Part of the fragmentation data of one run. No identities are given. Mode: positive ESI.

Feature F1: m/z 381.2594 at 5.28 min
peak	m/e	relative abundance
1	381.262	100.00
2	335.146	17.40
3	171.061	12.30
4	358.234	8.44
5	379.154	8.44
6	246.930	8.26
7	248.935	8.26
8	340.027	7.21
9	259.942	5.98
10	219.959	4.92

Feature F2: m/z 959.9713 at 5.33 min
peak	m/e	relative abundance
1	959.970	100.00
2	957.993	18.97
3	657.932	15.64
4	278.912	14.10
5	901.943	9.74
6	377.205	9.48
7	835.795	9.48
8	916.921	9.23
9	469.937	8.97
10	181.043	8.46

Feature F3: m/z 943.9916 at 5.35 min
peak	m/e	relative abundance
1	943.982	100.00
2	911.006	10.52
3	439.904	8.50
4	775.068	8.28
5	676.983	7.83
6	476.991	6.26
7	758.012	6.26
8	715.397	6.04
9	884.339	6.04
10	567.150	5.37

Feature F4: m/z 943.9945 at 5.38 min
peak	m/e	relative abundance
1	943.990	100.00
2	576.886	9.55
3	859.842	8.99
4	424.470	8.05
5	487.140	7.68
6	291.013	7.31
7	249.863	6.74
8	356.119	4.31
9	846.871	4.12
10	900.120	4.12

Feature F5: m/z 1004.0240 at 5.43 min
peak	m/e	relative abundance
1	943.996	100.00
2	388.152	20.95
3	476.159	18.88
4	706.935	16.81
5	199.066	14.45
6	864.908	14.16
7	166.046	13.87
8	945.034	11.80
9	248.109	11.51
10	840.522	10.91

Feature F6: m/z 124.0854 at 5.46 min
peak	m/e	relative abundance
1	124.088	100.00
2	124.037	11.05

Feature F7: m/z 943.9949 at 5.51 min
peak	m/e	relative abundance
1	943.990	100.00
2	471.229	11.38
3	899.923	9.30
4	626.971	8.35
5	254.148	6.83
6	346.058	6.26
7	430.925	6.26
8	923.931	6.26
9	629.763	6.07
10	491.047	5.88

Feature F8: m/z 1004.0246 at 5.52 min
peak	m/e	relative abundance
1	943.989	100.00
2	943.918	16.15
3	424.487	11.09
4	344.147	9.30
5	231.076	8.48
6	944.984	7.50
7	378.141	7.18
8	798.056	7.18
9	381.137	7.01
10	456.159	6.85

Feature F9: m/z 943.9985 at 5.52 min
peak	m/e	relative abundance
1	943.990	100.00
2	182.965	13.45
3	592.637	12.47
4	940.944	11.74
5	398.039	9.05
6	323.147	8.80
7	395.163	8.56
8	771.986	8.07
9	909.867	8.07
10	536.156	7.58

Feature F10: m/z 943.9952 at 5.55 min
peak	m/e	relative abundance
1	944.000	100.00
2	527.072	10.78
3	517.713	7.63
4	926.993	7.63
5	882.992	6.80
6	669.039	5.97
7	313.163	5.31
8	877.013	5.14
9	630.983	4.64
10	642.378	4.64

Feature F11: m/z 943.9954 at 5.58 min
peak	m/e	relative abundance
1	943.994	100.00
2	761.100	12.40
3	508.894	9.37
4	922.990	8.86
5	884.839	6.84
6	899.017	6.84
7	844.934	6.58
8	930.025	6.33
9	839.554	5.82

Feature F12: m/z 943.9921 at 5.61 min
peak	m/e	relative abundance
1	943.992	100.00
2	490.244	12.18
3	725.082	8.52
4	941.137	8.17
5	112.050	7.13
6	327.194	7.13
7	747.868	6.61
8	569.190	6.26
9	270.917	5.57
10	522.967	5.57

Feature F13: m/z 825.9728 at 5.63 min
peak	m/e	relative abundance
1	825.969	100.00
2	693.937	18.69
3	308.986	9.48
4	243.893	9.34
5	721.329	8.37
6	812.454	7.95
7	227.959	7.81
8	469.913	7.81
9	355.945	7.39
10	539.207	6.70

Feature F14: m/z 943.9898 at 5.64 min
peak	m/e	relative abundance
1	943.989	100.00
2	446.849	10.71
3	697.196	9.30
4	423.106	7.04
5	446.062	6.34
6	941.977	6.34
7	829.279	5.49
8	838.950	5.07
9	716.702	4.65
10	940.494	4.23

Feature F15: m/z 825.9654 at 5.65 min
peak	m/e	relative abundance
1	825.971	100.00
2	693.927	25.00
3	277.989	21.15
4	243.931	16.99
5	471.924	16.66
6	469.930	15.71
7	339.929	15.38
8	581.951	14.43
9	263.916	12.82
10	244.904	12.50

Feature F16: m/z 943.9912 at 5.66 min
peak	m/e	relative abundance
1	943.994	100.00
2	289.083	9.09
3	340.910	7.74
4	356.991	6.77
5	526.061	5.61
6	555.247	5.61
7	494.240	5.22
8	594.689	4.06
9	597.058	3.67

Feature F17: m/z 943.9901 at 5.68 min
peak	m/e	relative abundance
1	943.999	100.00
2	889.009	8.21
3	841.992	8.06
4	262.776	7.75
5	802.015	6.84
6	410.805	5.77
7	711.016	5.62
8	850.764	5.17
9	632.880	4.86
10	926.043	4.71

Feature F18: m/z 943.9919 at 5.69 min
peak	m/e	relative abundance
1	943.984	100.00
2	832.588	15.52
3	433.009	14.28
4	693.035	10.84
5	411.859	7.88
6	576.133	7.88
7	940.290	7.14
8	195.134	6.90

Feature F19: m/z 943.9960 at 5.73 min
peak	m/e	relative abundance
1	943.990	100.00
2	267.125	13.10
3	737.028	10.60
4	778.030	8.28
5	213.031	8.09
6	675.755	6.93
7	789.896	6.93
8	244.948	5.40
9	798.290	5.20
10	822.970	5.01

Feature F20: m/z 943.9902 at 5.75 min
peak	m/e	relative abundance
1	943.997	100.00
2	445.853	10.24
3	941.593	10.02
4	835.989	8.10
5	245.952	6.40
6	420.187	5.97
7	849.261	5.12
8	516.201	4.05
9	256.751	3.84
10	340.973	3.84

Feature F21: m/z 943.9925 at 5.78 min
peak	m/e	relative abundance
1	943.991	100.00
2	486.985	5.15
3	638.000	5.15
4	743.861	4.43
5	596.856	4.32
6	768.967	4.32
7	327.250	3.81
8	349.049	3.60
9	686.782	3.60
10	867.066	2.78

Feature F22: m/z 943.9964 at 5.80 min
peak	m/e	relative abundance
1	943.988	100.00
2	261.028	16.17
3	358.985	15.65
4	908.398	12.47
5	279.030	11.41
6	419.177	11.41
7	385.893	10.88
8	895.739	10.61
9	672.068	8.75
10	801.084	8.22

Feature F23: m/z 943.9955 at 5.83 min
peak	m/e	relative abundance
1	943.987	100.00
2	309.808	13.76
3	381.135	10.60
4	738.851	10.60
5	763.274	10.60
6	745.955	10.03
7	818.071	10.03
8	610.380	8.02
9	911.378	7.74
10	450.905	7.45

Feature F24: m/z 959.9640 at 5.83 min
peak	m/e	relative abundance
1	959.970	100.00
2	475.255	14.34
3	308.906	13.05
4	244.874	12.61
5	355.903	11.30
6	182.070	10.87
7	543.960	10.44
8	714.000	10.22
9	455.759	9.78
10	563.363	8.04

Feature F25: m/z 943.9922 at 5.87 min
peak	m/e	relative abundance
1	943.999	100.00
2	315.158	16.03
3	639.083	13.16
4	322.819	12.68
5	556.216	9.33
6	407.215	9.09
7	884.353	7.89
8	841.842	7.42
9	271.045	5.50
10	314.352	4.54

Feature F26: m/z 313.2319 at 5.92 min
peak	m/e	relative abundance
1	230.144	100.00
2	223.066	88.46
3	297.251	88.46
4	139.078	61.54
5	303.896	53.86
6	279.231	23.09

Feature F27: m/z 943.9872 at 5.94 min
peak	m/e	relative abundance
1	943.991	100.00
2	419.161	11.03
3	355.209	7.50
4	334.107	7.35
5	325.183	7.06
6	439.026	6.91
7	903.944	6.47
8	98.026	6.32
9	895.408	6.18
10	761.758	4.41

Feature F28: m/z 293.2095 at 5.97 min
peak	m/e	relative abundance
1	293.211	100.00
2	275.205	26.20
3	183.173	24.45
4	158.966	22.27
5	226.959	20.96
6	251.129	20.96
7	267.097	19.21
8	275.127	18.33
9	264.867	15.72
10	173.074	8.73

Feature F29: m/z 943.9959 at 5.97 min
peak	m/e	relative abundance
1	943.994	100.00
2	357.159	10.79
3	886.900	10.79
4	175.033	9.63
5	815.012	8.86
6	302.904	6.93
7	868.841	6.55
8	781.810	6.36
9	789.982	5.78
10	615.064	5.01

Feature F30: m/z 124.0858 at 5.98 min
peak	m/e	relative abundance
1	124.086	100.00

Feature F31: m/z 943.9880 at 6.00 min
peak	m/e	relative abundance
1	944.001	100.00
2	590.063	17.53
3	830.098	17.19
4	442.915	15.81
5	928.023	15.47
6	778.969	14.09
7	575.247	9.62
8	719.446	9.62
9	337.842	9.28
10	589.975	9.28

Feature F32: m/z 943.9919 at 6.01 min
peak	m/e	relative abundance
1	943.983	100.00
2	248.991	16.25
3	123.033	15.43
4	767.142	14.60
5	891.006	12.67
6	902.035	11.57
7	540.964	11.02
8	321.091	10.19
9	529.369	9.92
10	699.403	9.64

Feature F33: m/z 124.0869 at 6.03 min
peak	m/e	relative abundance
1	124.087	100.00
2	113.960	14.10
3	92.473	4.61

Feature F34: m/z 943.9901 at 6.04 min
peak	m/e	relative abundance
1	944.003	100.00
2	803.043	13.81
3	663.103	11.25
4	424.984	9.97
5	860.965	9.97
6	880.849	9.21
7	207.017	8.44
8	374.798	7.42
9	845.097	6.14
10	669.565	5.11

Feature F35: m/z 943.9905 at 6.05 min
peak	m/e	relative abundance
1	943.996	100.00
2	515.918	15.93
3	777.550	12.68
4	274.003	12.39
5	525.194	9.74
6	703.059	9.44
7	940.217	9.14
8	421.203	8.56

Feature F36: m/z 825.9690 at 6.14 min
peak	m/e	relative abundance
1	825.968	100.00
2	693.914	15.27
3	588.992	9.84
4	256.959	8.66
5	469.894	8.22
6	451.928	7.93
7	583.910	7.78
8	286.901	7.64
9	271.943	7.34
10	309.876	7.34

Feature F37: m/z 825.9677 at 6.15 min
peak	m/e	relative abundance
1	825.970	100.00
2	581.940	33.45
3	449.908	26.44
4	780.037	21.97
5	583.930	21.02
6	566.893	18.15
7	471.912	17.52
8	357.909	17.20
9	403.038	17.20
10	677.894	16.25

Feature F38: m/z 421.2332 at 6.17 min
peak	m/e	relative abundance
1	421.237	100.00
2	419.166	28.93
3	136.011	28.30
4	246.974	15.43
5	280.122	15.11
6	365.202	13.83
7	318.756	11.25
8	321.943	10.29
9	360.839	9.64
10	352.976	8.36

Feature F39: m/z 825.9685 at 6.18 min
peak	m/e	relative abundance
1	825.963	100.00
2	693.935	17.79
3	471.185	13.56
4	382.806	11.62
5	245.933	10.39
6	274.902	10.39
7	275.036	10.21
8	286.139	9.33
9	243.893	8.98
10	579.944	8.98

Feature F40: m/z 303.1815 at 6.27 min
peak	m/e	relative abundance
1	303.178	100.00
2	285.179	28.08
3	237.097	23.16
4	260.073	18.71
5	171.013	17.74
6	263.120	16.75
7	131.074	8.87
8	137.139	5.91

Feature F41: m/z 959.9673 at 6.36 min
peak	m/e	relative abundance
1	959.967	100.00
2	957.992	31.67
3	397.975	26.25
4	315.076	23.33
5	917.309	20.84
6	767.484	19.17
7	418.010	17.92
8	760.094	17.92
9	796.646	16.25
10	881.592	15.00

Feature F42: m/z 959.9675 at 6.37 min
peak	m/e	relative abundance
1	959.958	100.00
2	361.936	18.21
3	495.126	17.37
4	600.819	15.12
5	825.979	14.84
6	805.962	14.28
7	223.084	13.72
8	333.920	12.61
9	357.902	12.32
10	615.034	12.04

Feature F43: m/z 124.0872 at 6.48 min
peak	m/e	relative abundance
1	124.087	100.00
2	107.061	17.48

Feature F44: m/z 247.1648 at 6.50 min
peak	m/e	relative abundance
1	247.163	100.00
2	124.089	53.91

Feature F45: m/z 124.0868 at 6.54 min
peak	m/e	relative abundance
1	124.086	100.00
2	123.980	9.16
3	123.092	7.95

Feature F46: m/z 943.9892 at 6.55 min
peak	m/e	relative abundance
1	943.985	100.00
2	226.951	11.18
3	145.088	10.41
4	867.034	7.32
5	927.147	6.36
6	921.832	5.20
7	334.981	3.47

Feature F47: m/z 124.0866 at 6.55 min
peak	m/e	relative abundance
1	124.087	100.00
2	123.057	12.68
3	124.038	12.38

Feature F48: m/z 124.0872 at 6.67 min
peak	m/e	relative abundance
1	124.087	100.00
2	123.084	27.95
3	124.033	22.24
4	124.221	3.74

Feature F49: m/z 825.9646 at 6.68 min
peak	m/e	relative abundance
1	825.972	100.00
2	581.933	21.68
3	337.902	14.93
4	695.936	14.32
5	707.182	13.09
6	693.930	11.86
7	176.041	11.45
8	321.933	10.43
9	229.927	10.02
10	263.906	8.59

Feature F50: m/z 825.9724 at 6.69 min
peak	m/e	relative abundance
1	825.970	100.00
2	245.892	15.42
3	358.901	15.42
4	277.923	13.29
5	353.920	12.33
6	581.940	12.33
7	285.970	11.94
8	693.960	11.37
9	228.907	11.18
10	265.900	10.02

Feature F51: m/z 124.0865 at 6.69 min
peak	m/e	relative abundance
1	124.088	100.00
2	123.094	11.21
3	123.961	8.48

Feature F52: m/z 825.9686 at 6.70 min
peak	m/e	relative abundance
1	825.964	100.00
2	384.951	15.16
3	674.952	14.28
4	239.147	13.62
5	241.940	13.62
6	449.007	13.40
7	315.898	10.77
8	348.971	10.77
9	339.899	10.55
10	527.242	9.89

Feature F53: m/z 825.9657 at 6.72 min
peak	m/e	relative abundance
1	825.972	100.00
2	244.945	15.76
3	252.935	15.54
4	581.954	14.00
5	342.132	13.56
6	823.009	13.13
7	254.923	12.92
8	693.972	11.60
9	268.923	11.38
10	245.902	11.16

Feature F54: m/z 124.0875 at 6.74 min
peak	m/e	relative abundance
1	124.085	100.00
2	115.968	17.61

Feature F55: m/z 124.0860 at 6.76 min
peak	m/e	relative abundance
1	124.087	100.00
2	124.034	15.20
3	123.095	10.77
4	123.053	10.58
5	123.962	9.61

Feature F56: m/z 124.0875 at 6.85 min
peak	m/e	relative abundance
1	124.088	100.00
2	120.845	4.99

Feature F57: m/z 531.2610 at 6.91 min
peak	m/e	relative abundance
1	531.260	100.00
2	432.234	12.41
3	528.983	12.41
4	461.126	11.98
5	264.997	11.75
6	332.840	10.20
7	431.294	10.20
8	203.014	9.98
9	447.156	7.98
10	472.327	6.21

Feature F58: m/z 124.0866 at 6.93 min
peak	m/e	relative abundance
1	124.088	100.00
2	124.040	19.46
3	123.967	13.31
4	123.079	11.33

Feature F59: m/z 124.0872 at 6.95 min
peak	m/e	relative abundance
1	124.087	100.00
2	81.073	10.11

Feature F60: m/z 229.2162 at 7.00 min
peak	m/e	relative abundance
1	229.218	100.00
2	189.112	8.93
3	89.057	8.33
4	173.155	7.96
5	139.117	7.84
6	97.062	5.91
7	163.003	5.31
8	103.076	4.82
9	135.075	4.71
10	159.080	1.33

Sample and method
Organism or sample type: Staphylococcus aureus
Mass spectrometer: maXis
Preparation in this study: Extraction with 50/50 ethyl acetate/methanol, cleanup on Oasis HLB SPE cartridges (30 mg), LC-MS/MS on a maXis instrument.
Material: bacterial isolate extract
Extract: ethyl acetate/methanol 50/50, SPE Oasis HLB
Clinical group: atopic dermatitis
Data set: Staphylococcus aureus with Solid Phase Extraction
